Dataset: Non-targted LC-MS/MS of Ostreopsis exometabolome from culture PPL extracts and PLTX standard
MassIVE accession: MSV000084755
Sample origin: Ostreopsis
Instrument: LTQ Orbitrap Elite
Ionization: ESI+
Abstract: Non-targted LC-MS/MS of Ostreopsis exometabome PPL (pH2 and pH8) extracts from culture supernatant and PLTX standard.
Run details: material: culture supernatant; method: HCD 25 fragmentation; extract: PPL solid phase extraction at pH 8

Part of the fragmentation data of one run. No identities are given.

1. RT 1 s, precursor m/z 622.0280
m/z|height
393.9715|54
413.9760|35
415.9722|37
455.9861|86
475.9911|49
477.9892|197
540.0045|999
541.0061|113
558.0158|146
622.0248|40

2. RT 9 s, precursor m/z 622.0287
m/z|height
393.9688|67
455.9888|68
457.9814|34
475.9950|48
477.9875|188
540.0048|999
541.0060|128
558.0145|154

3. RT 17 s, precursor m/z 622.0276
m/z|height
393.9702|56
415.9726|42
455.9858|88
457.9842|31
475.9940|64
477.9882|193
540.0046|999
541.0082|97
558.0162|137
622.0233|51

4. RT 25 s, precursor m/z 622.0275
m/z|height
393.9701|58
415.9692|50
455.9863|78
475.9904|81
477.9883|188
478.9811|30
540.0050|999
541.0052|105
558.0142|154
622.0279|43

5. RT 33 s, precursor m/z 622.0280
m/z|height
233.1535|52
236.1681|45
282.8166|46
372.8576|49
410.4109|49
415.9713|58
455.9850|97
475.9871|56
477.9916|205
540.0049|999
541.0101|105
558.0120|140
565.5322|54
578.6868|50

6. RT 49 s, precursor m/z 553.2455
m/z|height
370.7412|45
378.7491|34
426.7615|35
432.6941|46
434.6967|195
436.7017|206
436.7895|90
437.2327|34
484.7242|43
492.6536|33
494.6615|51
495.2400|999
496.2433|210

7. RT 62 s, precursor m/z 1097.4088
m/z|height
97.9183|17
100.9715|17
160.0972|21
171.2082|18
204.0872|59
216.0135|18
240.8189|21
332.8854|17
370.0323|17
387.1355|19
405.2939|16
471.2757|21
633.3270|19
659.6820|17
749.2777|19
1097.4078|999

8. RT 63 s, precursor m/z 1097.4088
m/z|height
745.2725|50
817.2930|219
818.2964|80
921.3408|651
922.3438|241
993.3617|999
994.3652|405
1079.3987|46

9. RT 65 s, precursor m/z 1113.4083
m/z|height
551.1932|38
585.1986|59
727.2638|53
761.2648|130
762.2695|36
903.3303|181
904.3320|66
919.3140|49
937.3342|999
938.3362|313
1009.3334|37
1037.3871|157
1038.3967|67
1095.3882|58

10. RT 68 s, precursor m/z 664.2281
m/z|height
97.0281|169
115.0387|97
133.0494|215
136.0616|864
145.0493|75
147.0916|48
157.0492|41
169.0496|40
187.0596|58
211.0602|61
229.0701|52
247.0815|90
265.0910|49
268.1037|999
359.0979|36
400.1455|428
532.1884|71
633.2458|69

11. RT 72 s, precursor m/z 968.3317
m/z|height
69.9118|34
81.0841|37
113.0994|35
200.2185|33
204.0863|40
216.1116|34
259.2759|33
269.7597|37
318.1327|34
324.0221|38
356.0960|34
361.1073|57
367.1485|83
425.2002|35
477.0141|38
498.1767|36
545.1515|37
551.8464|42
578.1706|38
632.1835|102
664.9387|39
720.6981|43
726.2336|40
792.2580|63
808.2573|249
859.9025|41
958.8580|39
968.3302|999

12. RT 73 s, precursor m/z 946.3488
m/z|height
366.1356|30
448.1544|999
542.2059|155
608.2278|155
610.2068|434
702.2822|63
770.2792|71
786.2742|434

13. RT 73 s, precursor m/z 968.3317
m/z|height
632.1877|149
633.1913|34
792.2613|171
793.2640|57
808.2565|999
809.2596|310

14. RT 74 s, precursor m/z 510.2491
m/z|height
122.0710|46
244.1537|999
245.1572|78
351.1905|53
492.2393|38
508.2364|73
510.2474|625

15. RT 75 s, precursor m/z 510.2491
m/z|height
226.1436|44
244.1536|999
245.1568|48
303.1890|34
351.1882|65
352.1906|51
370.2019|49
423.2141|77
446.2261|67
447.2286|60
448.2292|39
451.2140|670
452.2154|123
490.2181|90
491.1615|49
491.2196|70
492.2377|370

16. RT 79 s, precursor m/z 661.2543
m/z|height
85.0283|37
110.0711|37
115.0388|32
124.0869|58
145.0490|34
163.0600|41
188.0700|37
205.0971|63
229.0963|138
230.0807|135
247.1072|447
248.1107|47
258.1126|66
263.0967|51
271.1067|83
276.1232|81
283.1225|41
294.1342|49
314.1021|45
331.1283|183
332.1071|75
349.1375|192
350.1201|94
351.1250|34
367.1491|999
368.1526|172
529.2008|122
563.2194|148

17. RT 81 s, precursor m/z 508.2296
m/z|height
122.0711|66
124.0862|31
146.0271|72
244.1538|999
245.1563|57
273.1797|70
303.1901|50
327.1913|78
351.1909|342
369.2000|133
427.2025|41
446.2324|65
454.1948|32
489.1835|40
490.2238|101
508.2333|366

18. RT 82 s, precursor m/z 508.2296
m/z|height
166.0875|47
244.1540|759
273.1811|192
303.1902|136
309.1805|151
327.1917|192
333.1825|65
351.1905|663
369.2017|231
427.2027|140
446.2313|752
451.2138|999
472.2098|61
475.2605|61
475.9426|53
489.1844|291
489.2500|64
490.2221|790

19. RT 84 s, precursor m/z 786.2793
m/z|height
227.9090|59
240.9154|48
343.0298|57
425.2000|51
448.1549|999
532.9673|57
542.2027|143
610.2079|359
716.7019|57

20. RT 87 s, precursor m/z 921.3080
m/z|height
683.2311|53
685.2146|79
759.2487|180
760.2494|39
845.2867|999
846.2921|308

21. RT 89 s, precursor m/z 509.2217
m/z|height
122.0712|95
124.0867|56
146.0264|39
244.1537|999
245.1573|210
273.1811|88
289.1375|40
303.1922|81
327.1923|117
351.1898|349
369.2001|162
428.9330|39
446.2344|74
490.2247|137
491.2077|39
500.2818|36
509.2250|622

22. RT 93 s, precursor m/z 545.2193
m/z|height
122.0710|101
124.0861|38
149.0818|63
167.0923|98
219.0699|42
233.0842|32
263.0953|999
264.1031|948
265.1102|206
281.1053|51
283.1216|102

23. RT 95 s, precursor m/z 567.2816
m/z|height
244.1536|105
263.0952|104
264.0996|95
265.0898|81
266.0968|40
388.1936|64
406.2064|318
407.2091|32
459.2135|33
477.2235|33
495.2335|97
513.2432|37
531.2554|183
547.2045|231
548.2062|381
549.2654|999
550.2692|142

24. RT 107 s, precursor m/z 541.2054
m/z|height
53.9399|437
75.0369|535
76.9870|566
139.0528|554
146.8396|521
156.1834|521
199.0294|555
204.8589|538
230.1516|999
279.1572|509
454.1412|523
454.3651|603
499.5912|541
499.7830|541

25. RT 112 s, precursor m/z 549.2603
m/z|height
244.1554|134
388.1962|168
529.5450|45
531.2491|113
549.2672|999

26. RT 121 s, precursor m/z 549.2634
m/z|height
58.9188|25
89.9613|33
166.8921|31
244.1549|147
286.9305|32
303.0964|31
347.0796|33
352.1781|34
370.0922|32
388.1945|113
406.2061|43
531.2532|129
532.2558|62
549.2660|999

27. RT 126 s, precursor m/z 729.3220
m/z|height
292.0455|54
549.2663|259
568.2553|105
693.3088|153
710.3036|122
711.3166|999
712.3242|313

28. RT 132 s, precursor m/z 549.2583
m/z|height
160.8128|36
163.0744|39
163.1682|36
233.1725|48
239.2528|44
244.1530|138
252.0843|50
282.7542|40
370.1824|67
388.1949|317
406.2020|74
495.2283|94
513.2448|361
514.2412|120
530.1693|49
530.2380|127
531.2570|999
532.2585|279

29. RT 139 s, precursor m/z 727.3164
m/z|height
244.1537|999
245.1589|90
273.1814|58
387.2116|250
501.2505|50
505.4984|43
547.2477|274
727.3139|73

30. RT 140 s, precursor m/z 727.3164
m/z|height
190.1732|38
242.0548|36
244.1535|190
387.2098|113
465.5605|42
527.3021|39
529.2386|72
547.2495|744
547.3245|42
548.2491|93
565.2489|42
645.3937|43
691.2933|96
709.3004|999
710.3018|211

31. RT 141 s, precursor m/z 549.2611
m/z|height
153.9836|33
155.1008|33
197.8690|35
244.1535|145
288.1093|57
301.7483|38
306.1163|56
362.9917|36
370.1867|88
375.9731|41
388.1957|247
389.2011|55
390.1373|74
406.2050|65
495.2343|78
513.2432|367
514.2504|39
521.1906|37
529.2416|102
530.2454|131
531.2574|999
532.2579|202

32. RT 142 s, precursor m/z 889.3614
m/z|height
91.9181|32
244.1537|999
273.1806|104
298.1135|31
303.1933|78
369.2047|48
387.2121|390
501.2408|51
519.2548|63
547.2481|344
709.3045|118

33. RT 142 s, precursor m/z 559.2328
m/z|height
411.1629|53
412.1462|126
429.1729|999
430.1752|69
541.2257|137

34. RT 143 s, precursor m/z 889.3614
m/z|height
387.2092|46
529.2408|40
547.2477|353
691.2833|60
709.3004|999
710.2962|50
871.3534|394
872.3495|57

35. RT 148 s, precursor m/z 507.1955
m/z|height
244.1539|999
314.0856|31
315.0927|37
376.1082|42
402.2105|51
410.4758|32
427.1983|87
445.2020|47
452.2245|67
462.0867|34
462.2315|64
470.2405|122
471.1816|40
487.2378|93
488.1995|81
488.2533|352
489.1878|309
489.2609|69

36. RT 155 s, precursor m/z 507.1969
m/z|height
226.1433|35
244.1538|999
245.1569|84
427.1895|52
471.1775|59
488.2488|111
489.1881|221
490.1912|44

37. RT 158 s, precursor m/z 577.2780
m/z|height
445.1679|36
473.2347|425
474.2386|97
515.2817|999
516.2855|217
517.2614|356
518.2640|64
558.2588|64
559.2732|165
560.2704|64

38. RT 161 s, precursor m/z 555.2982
m/z|height
283.1197|32
315.0925|38
437.2293|43
483.2378|37
495.2406|999
496.2428|274
497.2415|67
519.2594|51
535.2011|74
536.2154|134
536.2675|53
537.2271|246
538.2100|40
553.2457|86
555.2966|83

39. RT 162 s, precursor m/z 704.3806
m/z|height
54.0726|47
104.1076|77
160.0974|48
191.1071|46
196.0977|114
197.1183|74
209.1179|72
224.1287|189
234.8944|47
250.1446|84
268.1557|116
314.1955|334
364.2104|69
376.2133|64
394.2218|218
400.2130|90
406.2227|234
418.2210|326
453.0749|87
470.2855|45
510.5471|48
614.3282|225
632.3362|165
650.3508|354
668.3624|785
686.3729|999
702.2917|50
704.3841|117

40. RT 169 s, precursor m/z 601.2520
m/z|height
261.1272|120
263.0958|116
265.1134|95
281.1086|109
283.1232|148
321.1492|133
358.1341|186
382.1915|99
388.1740|162
406.1791|190
412.1471|527
429.1734|782
439.1566|259
442.2109|813
471.1845|129
485.1623|213
518.2747|90
523.2128|213
541.2233|999
542.2253|168
565.2970|141
581.2226|125
581.2842|105
582.2796|368
583.2337|839
583.3107|192
584.2490|93
599.3224|101

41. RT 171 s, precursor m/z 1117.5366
m/z|height
1026.4874|85
1027.4910|57
1044.5002|236
1045.5031|127
1062.5089|660
1063.5121|343
1080.5201|999
1081.5231|476
1098.5314|702
1099.5341|306

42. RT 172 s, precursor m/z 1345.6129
m/z|height
978.4489|55
996.4578|50
1044.4836|51
1062.5048|97
1063.5045|62
1080.5175|112
1081.5242|46
1200.5349|44
1218.5752|43
1219.5726|36
1236.5735|113
1237.5708|70
1254.5837|235
1255.5830|170
1272.5977|495
1273.6029|305
1290.6071|833
1291.6095|566
1308.6180|999
1309.6227|549
1326.6271|516
1327.6271|220

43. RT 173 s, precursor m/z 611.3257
m/z|height
229.2316|47
265.7742|47
275.2882|44
391.2101|94
407.1566|51
421.1708|98
427.2328|200
445.2419|344
463.2531|999
477.2119|57
481.2620|49
500.1937|53
548.2739|81
566.2542|97
575.2437|55
583.2599|55
591.2349|96
591.3156|152
592.2373|223
592.2958|316
593.2526|430

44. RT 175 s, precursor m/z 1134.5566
m/z|height
1026.4867|67
1044.4989|221
1062.5087|585
1079.5186|35
1080.5190|999
1097.5221|57
1098.5297|929
1115.5476|36
1116.5411|787

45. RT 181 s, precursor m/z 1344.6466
m/z|height
960.4466|32
978.4495|89
996.4633|76
1026.4874|43
1044.4989|92
1062.5082|187
1063.5134|57
1080.5177|156
1081.5140|42
1182.5494|35
1200.5630|48
1218.5692|83
1236.5757|172
1237.5836|64
1254.5873|341
1255.5878|120
1272.5973|696
1273.6014|275
1290.6072|999
1291.6097|386
1308.6178|898
1309.6210|357
1326.6282|262
1327.6323|79

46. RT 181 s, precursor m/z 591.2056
m/z|height
444.1182|89
461.1448|999
462.1470|246
573.1942|112
574.1893|36

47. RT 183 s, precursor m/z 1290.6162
m/z|height
790.3783|60
888.4109|30
906.4131|56
960.4470|118
978.4437|169
1026.4844|75
1044.4983|187
1062.5116|263
1182.5414|73
1183.5459|43
1200.5555|118
1201.5732|41
1218.5656|190
1219.5836|46
1236.5743|394
1237.5522|95
1254.5856|692
1255.5957|150
1272.5967|999
1273.5952|220

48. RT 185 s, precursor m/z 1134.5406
m/z|height
1026.4885|40
1044.4969|142
1062.5068|536
1080.5192|809
1097.5356|43
1098.5292|999
1115.5331|38
1116.5408|705

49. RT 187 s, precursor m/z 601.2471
m/z|height
253.1109|56
261.1262|189
263.0960|185
280.1221|78
281.1054|106
283.1213|78
321.1471|208
358.1355|202
382.1894|136
412.1461|596
413.1485|93
429.1729|168
435.1592|67
439.1572|275
440.1613|53
442.2109|984
443.2132|185
471.1842|133
485.1624|215
523.2145|275
524.2180|70
541.2226|999
542.2244|205
582.2922|96
583.2290|408
584.2225|116
584.2983|104
599.3226|269

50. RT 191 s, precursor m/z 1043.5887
m/z|height
454.2744|32
934.5159|31
952.5435|44
970.5492|124
971.5532|61
988.5607|174
989.5690|123
994.5659|31
1006.5729|424
1007.5781|230
1008.5633|43
1024.5845|999
1025.5890|496
1026.6097|99

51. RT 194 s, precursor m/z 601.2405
m/z|height
261.1269|126
281.1077|94
283.1200|149
358.1371|93
412.1464|325
429.1730|86
439.1579|102
442.2110|438
471.1872|114
485.1610|97
523.2161|175
539.2470|117
541.2142|463
541.2814|130
556.2741|118
564.2791|103
565.2266|85
565.2928|103
581.2176|221
581.2831|179
581.3538|125
582.2016|315
582.2877|555
583.2164|447
583.3011|257
584.2142|130
584.3114|118
599.3242|999
